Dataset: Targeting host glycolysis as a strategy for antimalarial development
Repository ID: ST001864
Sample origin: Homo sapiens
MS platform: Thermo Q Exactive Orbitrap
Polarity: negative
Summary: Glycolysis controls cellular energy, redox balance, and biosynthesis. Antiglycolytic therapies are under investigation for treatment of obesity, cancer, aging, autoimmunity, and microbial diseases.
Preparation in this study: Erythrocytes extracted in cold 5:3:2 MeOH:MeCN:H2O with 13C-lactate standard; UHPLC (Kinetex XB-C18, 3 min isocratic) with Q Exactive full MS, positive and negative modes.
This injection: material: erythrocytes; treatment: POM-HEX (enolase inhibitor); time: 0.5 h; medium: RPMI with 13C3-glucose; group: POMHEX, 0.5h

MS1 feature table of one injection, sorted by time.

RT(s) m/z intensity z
5 61.988 7.4e3 -
8 63.991 7.2e3 -
10 116.919 8.7e3 -
10 142.013 7.7e3 -
11 155.106 9.0e3 -
11 208.072 7.4e3 -
11 197.092 7.2e3 -
11 165.029 6.9e3 -
11 238.974 5.9e3 -
12 171.047 9.0e3 -
13 185.056 7.8e3 -
13 192.077 6.8e3 -
15 209.067 7.9e3 -
15 118.049 7.0e3 -
15 183.138 6.8e3 -
15 183.040 7.6e3 -
15 223.028 7.4e3 -
15 123.030 7.1e3 -
16 225.087 8.2e3 -
16 159.101 7.8e3 -
16 142.995 7.1e3 -
17 168.065 8.2e3 -
17 171.065 7.9e3 -
17 222.120 7.2e3 -
18 141.054 7.2e3 -
18 118.968 6.8e3 -
19 115.030 8.0e3 -
19 172.097 7.9e3 -
19 157.097 7.2e3 -
20 142.013 6.5e3 -
21 164.070 8.4e3 -
22 167.056 8.7e3 -
22 130.094 8.3e3 -
22 169.122 7.2e3 -
22 213.149 9.3e3 -
22 130.058 6.8e3 -
22 238.119 5.9e3 -
22 184.035 5.8e3 -
23 143.008 8.5e3 -
23 73.039 6.8e3 -
23 195.051 6.5e3 -
24 219.175 7.6e3 -
24 177.058 7.3e3 -
24 151.014 6.5e3 -
25 142.974 8.3e3 -
25 175.962 6.3e3 -
25 275.966 8.7e3 -
25 115.021 8.3e3 -
25 83.026 8.2e3 -
26 197.092 8.1e3 -
26 183.004 7.4e3 -
26 141.054 6.5e3 -
27 118.931 9.4e3 -
27 159.047 7.3e3 -
29 95.979 8.1e3 -
29 211.133 7.5e3 -
30 73.019 1.0e4 -
30 157.097 8.6e3 -
31 173.056 8.8e3 -
31 124.002 8.3e3 -
31 209.067 8.3e3 -
31 171.065 7.9e3 -
31 168.029 7.8e3 -
31 138.038 7.0e3 -
31 63.991 6.4e3 -
31 165.029 6.0e3 -
32 142.995 8.4e3 -
32 393.963 7.1e3 -
33 145.050 8.3e3 -
33 264.952 6.8e3 -
33 88.010 6.8e3 -
33 158.988 6.3e3 -
33 198.051 8.7e3 -
33 163.039 7.1e3 -
33 149.023 7.1e3 -
33 125.023 7.0e3 -
33 77.011 6.9e3 -
34 155.070 9.2e3 -
34 175.995 8.6e3 -
34 143.081 8.3e3 -
34 91.930 8.2e3 -
34 116.919 7.9e3 -
34 142.013 7.7e3 -
34 108.055 6.7e3 -
34 205.072 6.5e3 -
34 165.054 5.8e3 -
35 264.160 8.5e3 -
35 338.060 7.8e3 -
35 141.010 7.2e3 -
35 130.094 6.7e3 -
36 173.081 9.5e3 -
36 235.961 8.2e3 -
36 131.008 8.2e3 -
36 187.133 7.4e3 -
36 141.054 5.9e3 -
36 228.204 1.0e4 -
36 223.118 7.5e3 -
36 207.105 6.9e3 -
36 69.009 6.4e3 -
36 61.988 5.3e3 -
37 115.021 9.8e3 -
37 74.031 7.6e3 -
38 169.122 9.0e3 -
38 218.958 8.3e3 -
38 157.097 7.8e3 -
38 133.013 7.5e3 -
39 127.997 9.8e3 -
39 143.020 9.1e3 -
39 80.000 8.4e3 -
40 242.220 6.4e3 -
41 213.149 7.8e3 -
43 186.051 7.7e3 -
43 162.102 7.4e3 -
43 116.049 6.9e3 -
43 197.092 8.5e3 -
43 318.974 8.5e3 -
43 171.065 7.6e3 -
43 428.873 7.2e3 -
43 205.072 7.1e3 -
43 99.055 7.0e3 -
45 260.104 9.2e3 -
45 222.120 8.7e3 -
47 148.039 8.1e3 -
47 219.077 6.3e3 -
47 113.053 5.4e3 -
47 180.065 9.4e3 -
47 184.035 8.0e3 -
47 123.030 6.3e3 -
47 167.081 5.5e3 -
47 238.974 4.8e3 -
48 178.043 8.4e3 -
48 171.047 8.3e3 -
48 209.057 7.9e3 -
48 176.933 7.6e3 -
48 193.061 7.3e3 -
48 86.000 7.2e3 -
49 142.013 8.4e3 -
50 134.895 9.7e3 -
50 168.077 9.4e3 -
50 275.966 8.7e3 -
50 223.072 8.6e3 -
50 211.133 7.6e3 -
50 130.094 7.3e3 -
50 173.056 7.3e3 -
51 183.102 1.0e4 -
51 240.076 8.6e3 -
51 173.046 6.4e3 -
53 168.029 7.3e3 -
53 123.038 6.2e3 -
54 151.061 9.0e3 -
54 159.065 8.9e3 -
54 131.008 6.8e3 -
55 155.106 9.8e3 -
55 143.008 9.2e3 -
55 164.070 8.4e3 -
55 143.081 7.7e3 -
55 167.056 7.7e3 -
55 101.006 7.2e3 -
55 264.160 7.0e3 -
55 141.010 6.6e3 -
55 219.175 6.2e3 -
56 125.023 8.2e3 -
56 192.077 8.1e3 -
56 123.044 6.6e3 -
56 121.050 6.5e3 -
57 119.008 8.9e3 -
57 223.118 8.8e3 -
57 173.117 8.7e3 -
57 60.007 7.8e3 -
58 80.000 8.2e3 -
58 139.022 7.6e3 -
58 209.092 5.9e3 -
59 149.023 7.3e3 -
59 173.056 6.9e3 -
59 159.047 6.2e3 -
60 338.060 9.4e3 -
60 61.988 8.8e3 -
60 143.990 8.7e3 -
60 83.031 8.5e3 -
60 69.009 8.4e3 -
60 86.000 7.2e3 -
60 125.927 6.9e3 -
60 108.055 6.9e3 -
60 97.028 6.5e3 -
61 197.092 8.8e3 -
61 173.046 7.4e3 -
61 167.081 6.9e3 -
61 305.023 6.7e3 -
61 106.979 9.7e3 -
61 260.104 7.3e3 -
62 213.149 8.2e3 -
62 74.989 6.4e3 -
63 162.055 8.7e3 -
64 223.118 7.5e3 -
64 207.105 6.5e3 -
65 307.080 9.5e3 -
97 126.066 9.5e3 -
97 214.905 8.9e3 -
98 155.106 8.8e3 -
100 108.027 8.8e3 -
100 219.098 7.1e3 -
101 123.044 8.7e3 -
101 118.950 8.3e3 -
102 96.031 7.9e3 -
103 129.065 8.6e3 -
104 85.011 8.8e3 -
104 159.101 8.9e3 -
104 187.096 8.6e3 -
104 213.925 6.4e3 -
105 152.070 9.2e3 -
105 223.118 8.9e3 -
106 116.024 9.3e3 -
106 159.065 7.7e3 -
106 157.097 7.1e3 -
107 125.070 1.0e4 -
107 111.044 9.7e3 -
108 60.987 8.9e3 -
108 141.010 7.3e3 -
108 172.097 7.0e3 -
109 113.053 8.7e3 -
110 219.098 9.5e3 -
110 118.950 7.2e3 -
111 116.042 8.7e3 -
111 196.894 8.5e3 -
113 200.173 8.7e3 -
113 195.077 7.1e3 -
114 118.931 8.1e3 -
114 162.102 7.0e3 -
115 60.987 8.4e3 -
115 144.040 8.0e3 -
115 151.061 7.6e3 -
115 115.021 7.7e3 -
115 88.010 7.1e3 -
116 189.979 9.0e3 -
116 157.097 7.2e3 -
116 222.120 6.5e3 -
117 133.013 8.9e3 -
117 142.995 8.8e3 -
117 158.969 7.4e3 -
117 121.050 6.7e3 -
118 270.942 5.9e3 -
118 213.149 8.1e3 -
118 235.961 6.3e3 -
119 159.047 8.1e3 -
120 195.076 8.2e3 -
120 124.002 7.0e3 -
122 97.028 9.1e3 -
122 167.056 8.7e3 -
122 143.008 6.2e3 -
122 130.094 9.5e3 -
122 180.077 9.0e3 -
122 86.000 7.9e3 -
122 207.967 7.6e3 -
122 205.072 7.1e3 -
122 151.014 6.5e3 -
123 125.927 6.3e3 -
125 109.022 8.0e3 -
125 393.962 7.7e3 -
125 195.051 7.6e3 -
125 183.138 7.4e3 -
126 155.070 8.9e3 -
126 173.117 1.0e4 -
126 68.011 9.3e3 -
126 157.011 8.0e3 -
126 142.086 7.4e3 -
127 264.952 8.4e3 -
128 148.039 9.5e3 -
128 137.054 8.1e3 -
128 173.056 7.7e3 -
128 143.081 7.0e3 -
128 74.031 6.9e3 -
129 127.997 9.0e3 -
130 211.133 8.4e3 -
130 116.042 8.0e3 -
132 159.065 6.9e3 -
133 187.133 7.7e3 -
133 222.120 7.4e3 -
133 69.010 7.1e3 -
133 219.006 9.5e3 -
133 147.967 9.0e3 -
133 89.924 8.1e3 -
133 123.044 8.1e3 -
133 172.957 6.4e3 -
134 171.047 7.9e3 -
135 133.013 8.6e3 -
135 210.921 8.5e3 -
135 106.917 7.8e3 -
136 88.047 9.0e3 -
136 88.010 6.9e3 -
137 162.055 9.0e3 -
137 225.087 8.3e3 -
137 116.919 8.0e3 -
138 264.952 8.4e3 -
138 123.038 8.4e3 -
138 170.027 8.3e3 -
138 209.067 8.3e3 -
138 207.105 7.6e3 -
138 275.966 7.5e3 -
138 393.962 7.1e3 -
138 183.040 6.9e3 -
138 193.061 6.7e3 -
139 101.005 6.1e3 -
140 173.081 8.4e3 -
140 195.076 8.0e3 -
140 214.071 7.5e3 -
140 94.039 7.4e3 -
141 86.000 7.9e3 -
141 205.072 7.8e3 -
141 141.054 6.6e3 -
141 118.049 8.7e3 -
141 197.092 8.6e3 -
141 89.924 7.6e3 -
141 142.013 7.5e3 -
141 118.968 6.5e3 -
142 68.011 9.7e3 -
142 75.035 7.3e3 -
143 96.031 9.9e3 -
144 223.118 9.2e3 -
144 131.008 8.4e3 -
145 264.160 8.3e3 -
145 195.051 8.1e3 -
145 118.931 7.9e3 -
145 69.009 7.6e3 -
145 143.081 9.4e3 -
146 214.071 8.9e3 -
146 113.053 8.7e3 -
146 141.010 8.0e3 -
146 222.120 7.7e3 -
146 219.007 7.0e3 -
146 369.925 6.5e3 -
147 108.055 8.7e3 -
147 184.035 8.6e3 -
147 123.044 8.1e3 -
147 157.011 7.9e3 -
147 211.072 7.7e3 -
148 196.061 8.8e3 -
148 159.047 8.0e3 -
148 75.026 7.9e3 -
148 149.023 7.8e3 -
148 88.010 6.9e3 -
149 209.067 7.2e3 -
149 270.942 7.2e3 -
149 174.946 7.0e3 -
149 157.097 6.7e3 -
150 125.070 1.0e4 -
150 116.923 7.8e3 -
150 115.021 7.2e3 -
150 143.990 6.8e3 -
150 63.991 5.8e3 -
151 207.967 7.3e3 -
151 172.957 6.8e3 -
152 264.160 9.8e3 -
152 116.931 7.9e3 -
152 140.081 7.6e3 -
152 193.061 7.5e3 -
152 167.081 6.1e3 -
152 197.092 7.8e3 -
153 305.023 6.2e3 -
154 142.086 8.6e3 -
155 207.105 8.1e3 -
155 369.925 6.6e3 -
156 127.997 7.8e3 -
156 183.040 7.3e3 -
156 195.076 8.2e3 -
156 154.995 8.2e3 -
159 143.020 9.8e3 -
159 172.097 7.8e3 -
159 177.058 7.3e3 -
159 222.120 7.1e3 -
160 101.006 6.2e3 -
160 210.921 7.0e3 -
160 204.025 6.1e3 -
161 137.045 9.7e3 -
161 353.049 6.8e3 -
161 185.056 6.7e3 -
161 235.961 6.3e3 -
162 68.011 9.6e3 -
162 113.053 8.5e3 -
162 172.957 8.1e3 -
162 142.061 7.1e3 -
162 211.133 6.5e3 -
163 118.968 9.2e3 -
163 198.051 8.6e3 -
163 143.008 7.7e3 -
163 131.008 7.6e3 -
163 121.050 7.2e3 -
164 115.021 7.7e3 -
164 74.031 7.0e3 -
164 232.869 7.3e3 -
164 165.029 7.2e3 -
164 77.012 6.4e3 -
165 171.047 7.4e3 -
166 159.047 7.2e3 -
166 88.010 7.0e3 -
167 173.056 9.1e3 -
167 106.917 8.2e3 -
167 91.930 6.5e3 -
169 83.026 8.8e3 -
169 328.058 8.5e3 -
169 207.967 7.4e3 -
169 116.931 6.9e3 -
171 74.989 6.9e3 -
173 170.027 9.0e3 -
173 205.072 7.6e3 -
173 125.023 7.2e3 -
174 123.044 8.4e3 -
174 86.000 6.9e3 -
175 148.039 8.0e3 -
175 353.049 6.8e3 -
176 222.120 7.7e3 -
176 91.930 7.4e3 -
176 141.054 6.3e3 -
